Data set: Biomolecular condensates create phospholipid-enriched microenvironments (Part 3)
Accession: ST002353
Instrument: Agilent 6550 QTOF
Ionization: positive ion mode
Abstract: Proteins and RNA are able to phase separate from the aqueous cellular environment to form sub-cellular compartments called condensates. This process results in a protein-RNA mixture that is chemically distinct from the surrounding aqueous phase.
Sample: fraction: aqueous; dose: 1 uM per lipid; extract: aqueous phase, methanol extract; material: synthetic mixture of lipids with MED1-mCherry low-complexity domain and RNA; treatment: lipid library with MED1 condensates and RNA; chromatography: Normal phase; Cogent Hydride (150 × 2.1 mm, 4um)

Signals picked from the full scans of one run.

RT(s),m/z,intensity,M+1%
1666,239.128,2.5e4,-
1666,386.255,1.1e4,-
1668,211.206,1.1e4,-
1668,281.211,9.7e3,-
1670,143.107,1.2e4,-
1670,281.250,9.7e3,-
1675,267.232,1.1e4,-
1675,264.243,1.1e4,-
1676,133.051,9.4e3,-
1676,281.211,9.1e3,-
1679,259.198,1.7e4,-
1679,313.147,1.1e4,-
1680,121.064,1.3e4,-
1680,111.081,1.3e4,-
1680,228.233,1.1e4,-
1680,121.052,1.0e4,-
1680,137.097,9.9e3,-
1680,384.261,9.2e3,-
1682,143.107,1.1e4,-
1686,163.112,1.2e4,-
1689,229.180,1.0e4,-
1689,190.107,9.5e3,-
1692,223.126,1.6e4,-
1693,239.128,2.5e4,-
1693,137.097,8.6e3,-
1696,279.230,1.0e4,-
1703,449.291,9.8e3,-
1704,267.232,1.0e4,-
1706,291.231,1.3e4,-
1709,219.104,2.0e4,-
1709,102.092,1.2e4,-
1709,143.107,1.1e4,-
1711,137.097,1.1e4,-
1711,122.097,1.1e4,-
1711,261.185,9.7e3,-
1712,281.250,1.1e4,-
1712,199.097,9.6e3,-
1713,197.120,9.9e3,-
1713,211.206,9.7e3,-
1715,239.128,2.3e4,-
1715,233.154,9.7e3,-
1717,133.051,1.0e4,-
1719,190.108,1.1e4,-
1722,163.112,1.1e4,-
1727,162.093,2.8e4,-
1727,203.134,2.4e4,-
1727,420.327,1.9e4,-
1727,269.241,1.8e4,-
1727,214.084,1.6e4,-
1727,195.131,1.5e4,-
1727,175.105,1.5e4,-
1727,195.168,1.3e4,-
1727,99.038,1.1e4,-
1730,215.122,3.8e4,-
1730,269.168,3.8e4,-
1730,279.186,3.7e4,-
1730,316.077,3.5e4,-
1730,323.129,3.3e4,-
1730,195.096,3.2e4,-
1730,265.247,3.0e4,-
1730,219.167,3.0e4,-
1730,285.164,2.6e4,-
1730,369.233,2.3e4,-
1730,138.085,2.2e4,-
1730,213.142,2.1e4,-
1730,197.075,2.0e4,-
1730,205.153,1.9e4,-
1730,356.238,1.8e4,-
1730,199.163,1.7e4,-
1730,46.060,1.7e4,-
1730,211.091,1.5e4,-
1730,109.095,1.5e4,-
1730,207.168,1.5e4,-
1730,282.238,1.3e4,-
1730,233.184,1.3e4,-
1730,273.214,1.3e4,-
1730,280.157,1.2e4,-
1730,358.218,1.2e4,-
1730,173.083,1.2e4,-
1730,275.158,1.2e4,-
1730,179.100,1.2e4,-
1730,185.148,1.1e4,-
1730,292.192,1.1e4,-
1730,181.153,1.1e4,-
1730,331.048,1.0e4,-
1733,155.064,2.9e4,-
1733,204.109,2.9e4,-
1733,224.123,2.8e4,-
1733,328.206,2.7e4,-
1733,351.222,2.7e4,-
1733,227.153,2.6e4,-
1733,323.179,2.2e4,-
1733,255.152,2.2e4,-
1733,95.080,2.1e4,-
1733,205.080,2.0e4,-
1733,132.060,2.0e4,-
1733,187.066,1.9e4,-
1733,171.133,1.9e4,-
1733,341.192,1.9e4,-
1733,153.085,1.8e4,-
1733,347.177,1.7e4,-
1733,171.095,1.6e4,-
1733,123.038,1.6e4,-
1733,289.243,1.5e4,-
1733,239.192,1.4e4,-
1733,265.208,1.3e4,-
1733,261.235,1.3e4,-
1733,253.210,1.1e4,-
1733,167.101,1.1e4,-
1733,340.209,1.1e4,-
1733,345.064,1.0e4,-
1733,122.091,9.8e3,-
